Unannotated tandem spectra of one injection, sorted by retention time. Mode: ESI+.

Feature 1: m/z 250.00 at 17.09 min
≤ 5 %	53.0389; 77.0409; 89.0658; 95.0534; 119.0855; 133.1011; 141.0698; 147.1169; 149.1324
5–25 %	55.0545; 57.0701; 67.0543; 69.0700; 71.0856; 79.0590; 81.0772; 83.0930; 85.1079; 88.0817; 91.0594; 93.0741; 95.0898; 97.1045; 105.0711; 106.0875; 107.0868; 109.1012; 115.0542; 121.1012; 123.1168; 128.0620; 135.1168; 150.0267; 225.0429
> 25 %	65.0387; 149.0233

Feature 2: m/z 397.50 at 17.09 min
≤ 5 %	55.0545; 67.0543; 71.0856; 79.0590; 81.0772; 85.1079; 88.0816; 89.0657; 91.0594; 102.0936; 133.0859; 320.3064; 363.3296
5–25 %	57.0701; 59.0606; 70.0652; 257.2666; 300.2894; 319.3033; 362.3261
> 25 %	256.2632; 318.3000

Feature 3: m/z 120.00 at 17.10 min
≤ 5 %	55.0182; 59.0606; 63.0231; 64.9274; 66.0420; 71.0492; 74.0151; 78.9991
5–25 %	50.0155; 51.0233; 53.0025; 53.0389; 55.0545; 58.0290; 58.0654; 59.0732; 60.0446; 62.9292; 67.0543; 69.0336; 69.0700; 79.0590; 81.0772; 91.0594; 93.0377; 93.0741; 95.0535; 95.0898; 98.9875; 100.0791; 105.0459; 105.0710; 111.0441; 118.0862
> 25 %	59.0494; 65.0387

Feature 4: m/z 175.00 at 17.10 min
≤ 5 %	107.0868; 122.0318
5–25 %	50.0155; 51.0233; 53.0025; 53.0389; 55.0545; 57.0701; 64.0309; 67.0543; 77.0409; 79.0590; 81.0773; 83.0930; 91.0594; 92.0309; 93.0377; 93.0741; 95.0535; 95.0899; 105.0348; 105.0460; 105.0711; 109.1012; 111.0441; 133.0284; 138.9927; 150.0267; 164.0422
> 25 %	63.0231; 65.0387; 121.0285; 121.0396; 135.0440; 149.0234; 163.0389

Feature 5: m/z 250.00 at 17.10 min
≤ 5 %	71.0492; 77.0409; 147.1167
5–25 %	53.0389; 55.0546; 67.0544; 69.0700; 70.0652; 71.0856; 79.0590; 81.0772; 83.0931; 85.1079; 88.0817; 89.0658; 91.0594; 93.0742; 95.0535; 95.0898; 97.1045; 102.0937; 105.0712; 106.0875; 107.0868; 109.1012; 115.0543; 119.0856; 121.1012; 123.1168; 128.0620; 135.1168; 150.0267; 225.0430
> 25 %	57.0702; 65.0387; 149.0234

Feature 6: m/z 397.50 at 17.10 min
≤ 5 %	55.0545; 67.0544; 69.0700; 71.0856; 79.0590; 81.0773; 85.1079; 88.0817; 91.0594; 95.0899; 102.0937; 133.0859; 320.3062; 363.3297
5–25 %	57.0702; 59.0606; 70.0652; 89.0658; 257.2668; 300.2896; 319.3034; 362.3263
> 25 %	256.2633; 318.3001

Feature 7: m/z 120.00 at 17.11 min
≤ 5 %	55.0182; 56.0498; 59.0606; 64.9274; 70.0652
5–25 %	50.0155; 51.0233; 53.0025; 53.0389; 58.0290; 59.0732; 60.0446; 62.9292; 63.0231; 67.0543; 69.0336; 69.0700; 71.0492; 74.0152; 79.0590; 81.0772; 91.0594; 93.0377; 93.0741; 95.0535; 95.0899; 98.9875; 105.0460; 105.0711; 111.0440; 118.0862
> 25 %	55.0545; 58.0654; 59.0494; 65.0387; 100.0791

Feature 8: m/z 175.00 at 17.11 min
5–25 %	50.0155; 51.0233; 53.0025; 53.0389; 55.0545; 57.0701; 64.0309; 67.0543; 69.0700; 77.0409; 79.0590; 81.0772; 83.0930; 91.0594; 92.0308; 93.0377; 93.0741; 95.0534; 95.0898; 105.0347; 105.0459; 105.0711; 107.0867; 109.1012; 111.0440; 133.0284; 138.9926; 150.0267; 164.0422
> 25 %	63.0231; 65.0387; 121.0284; 121.0395; 135.0440; 149.0233; 163.0389

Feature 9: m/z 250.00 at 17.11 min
5–25 %	53.0025; 53.0389; 55.0545; 67.0543; 69.0700; 70.0652; 71.0856; 77.0409; 79.0590; 81.0772; 83.0930; 85.1079; 89.0657; 91.0594; 93.0741; 95.0534; 95.0898; 97.1045; 102.0937; 105.0711; 107.0867; 109.1012; 115.0542; 119.0856; 121.1012; 123.1168; 128.0620; 135.1167; 150.0267; 225.0427; 230.2479
> 25 %	57.0701; 65.0387; 88.0817; 106.0875; 149.0233

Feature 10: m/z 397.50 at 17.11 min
≤ 5 %	55.0545; 67.0544; 69.0700; 71.0856; 79.0590; 81.0772; 85.1079; 88.0817; 91.0594; 102.0936; 133.0859; 320.3064; 363.3297
5–25 %	57.0702; 59.0606; 70.0652; 89.0658; 257.2668; 300.2896; 319.3034; 362.3262
> 25 %	256.2633; 318.3000

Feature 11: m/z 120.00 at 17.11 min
≤ 5 %	96.0487
5–25 %	50.0155; 51.0233; 53.0025; 53.0389; 55.0182; 58.0290; 59.0606; 60.0446; 62.9292; 63.0231; 64.9274; 69.0336; 69.0700; 71.0492; 74.0151; 79.0590; 81.0772; 93.0377; 93.0742; 95.0535; 95.0898; 98.9875; 105.0459; 105.0711; 107.0503; 111.0441; 118.0862
> 25 %	55.0545; 58.0654; 59.0494; 59.0732; 65.0387; 67.0543; 91.0594; 100.0791

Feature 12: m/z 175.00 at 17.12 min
5–25 %	50.0155; 51.0233; 53.0025; 53.0389; 55.0545; 57.0701; 62.9292; 64.0309; 67.0543; 77.0409; 79.0590; 81.0772; 83.0930; 91.0594; 92.0309; 93.0377; 93.0741; 95.0534; 95.0898; 105.0347; 105.0459; 105.0711; 107.0868; 109.1012; 111.0440; 115.0542; 133.0284; 138.9927; 150.0267
> 25 %	63.0231; 65.0387; 121.0284; 121.0396; 135.0440; 149.0233; 163.0389

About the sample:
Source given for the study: Air samples (PM2.5)
Acquired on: Q Exactive HF-X
Sample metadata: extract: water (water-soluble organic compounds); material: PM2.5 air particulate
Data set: MCOH LC-Orbitrap HRMS ESI+ WSOC Dataset
